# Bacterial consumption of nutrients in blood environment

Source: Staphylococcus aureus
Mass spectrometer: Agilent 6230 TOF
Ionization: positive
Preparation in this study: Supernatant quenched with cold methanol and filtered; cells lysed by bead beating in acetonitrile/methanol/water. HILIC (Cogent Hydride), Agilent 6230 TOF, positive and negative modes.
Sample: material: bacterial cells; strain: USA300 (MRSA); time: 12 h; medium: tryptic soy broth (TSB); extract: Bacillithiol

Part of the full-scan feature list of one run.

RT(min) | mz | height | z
11.92 | 326.093 | 1.7e4 | -
11.92 | 307.214 | 1.5e4 | -
11.92 | 613.410 | 1.5e4 | -
11.92 | 186.985 | 1.5e4 | -
11.92 | 98.008 | 1.3e4 | -
11.92 | 112.520 | 1.1e4 | -
11.92 | 84.994 | 1.1e4 | -
11.92 | 143.961 | 9.8e3 | -
11.92 | 534.163 | 9.4e3 | -
11.92 | 256.178 | 9.0e3 | -
11.92 | 209.562 | 7.2e3 | -
11.92 | 202.006 | 7.0e3 | -
11.92 | 133.532 | 6.8e3 | -
11.92 | 602.148 | 6.6e3 | -
11.93 | 243.113 | 4.5e4 | -
11.93 | 111.561 | 4.4e4 | -
11.93 | 120.069 | 4.3e4 | -
11.93 | 197.185 | 4.1e4 | -
11.93 | 91.048 | 3.3e4 | -
11.93 | 84.036 | 3.2e4 | -
11.93 | 177.557 | 3.2e4 | -
11.93 | 112.059 | 3.0e4 | -
11.93 | 120.568 | 2.8e4 | -
11.93 | 99.554 | 2.6e4 | -
11.93 | 231.112 | 2.1e4 | -
11.93 | 75.529 | 2.0e4 | -
11.93 | 83.038 | 2.0e4 | -
11.93 | 128.573 | 1.9e4 | -
11.93 | 103.057 | 1.7e4 | -
11.93 | 94.048 | 1.6e4 | -
11.93 | 198.073 | 1.6e4 | -
11.93 | 127.026 | 1.5e4 | -
11.93 | 207.070 | 1.5e4 | -
11.93 | 82.540 | 1.4e4 | -
11.93 | 132.073 | 1.3e4 | -
11.93 | 342.071 | 1.3e4 | -
11.93 | 70.033 | 1.3e4 | -
11.93 | 73.532 | 1.2e4 | -
11.93 | 214.098 | 1.1e4 | -
11.93 | 113.017 | 9.1e3 | -
11.93 | 83.522 | 9.0e3 | -
11.93 | 67.019 | 8.9e3 | -
11.93 | 148.534 | 8.4e3 | -
11.93 | 134.574 | 7.1e3 | -
11.93 | 215.989 | 6.5e3 | -
11.93 | 84.537 | 6.3e3 | -
11.93 | 126.064 | 6.1e3 | -
11.95 | 426.247 | 1.3e4 | -
11.95 | 103.552 | 1.1e4 | -
11.95 | 209.083 | 9.3e3 | -
11.95 | 218.107 | 9.2e3 | -
11.95 | 233.098 | 8.0e3 | -
11.95 | 293.190 | 7.8e3 | -
11.95 | 585.378 | 7.3e3 | -
11.95 | 92.504 | 6.2e3 | -
11.95 | 408.316 | 6.1e3 | -
11.97 | 168.055 | 1.9e4 | -
11.97 | 183.614 | 8.8e3 | -
11.97 | 622.378 | 7.0e3 | -
11.98 | 635.371 | 5.1e4 | 1
11.98 | 237.213 | 2.8e4 | -
11.98 | 84.960 | 1.8e4 | -
11.98 | 87.029 | 1.5e4 | -
11.98 | 156.073 | 1.3e4 | -
11.98 | 305.163 | 1.1e4 | -
11.98 | 269.037 | 9.4e3 | -
11.98 | 331.009 | 6.8e3 | -
11.98 | 172.028 | 5.7e3 | -
12.00 | 226.098 | 4.9e4 | -
12.00 | 247.093 | 3.0e4 | -
12.00 | 244.098 | 1.7e4 | -
12.00 | 245.117 | 1.4e4 | -
12.00 | 251.231 | 7.9e3 | -
12.00 | 373.250 | 7.4e3 | -
12.00 | 365.180 | 6.7e3 | -
12.00 | 431.232 | 6.5e3 | -
12.00 | 260.169 | 6.4e3 | -
12.02 | 107.106 | 2.3e4 | -
12.02 | 83.047 | 1.4e4 | -
12.02 | 322.206 | 1.1e4 | -
12.02 | 448.260 | 1.1e4 | -
12.02 | 394.252 | 7.7e3 | -
12.03 | 296.167 | 1.9e4 | -
12.03 | 406.336 | 1.7e4 | 1
12.03 | 83.057 | 1.2e4 | -
12.03 | 70.030 | 1.0e4 | -
12.03 | 353.129 | 1.0e4 | -
12.03 | 137.069 | 1.0e4 | -
12.03 | 189.083 | 8.9e3 | -
12.03 | 303.123 | 6.7e3 | -
12.03 | 447.179 | 6.2e3 | -
12.05 | 89.507 | 3.2e4 | -
12.05 | 132.131 | 1.7e4 | -
12.05 | 98.014 | 1.5e4 | -
12.05 | 170.132 | 1.5e4 | -
12.05 | 185.603 | 1.4e4 | -
12.05 | 115.041 | 1.2e4 | -
12.05 | 543.369 | 1.1e4 | -
12.05 | 130.534 | 8.7e3 | -
12.05 | 431.173 | 7.7e3 | -
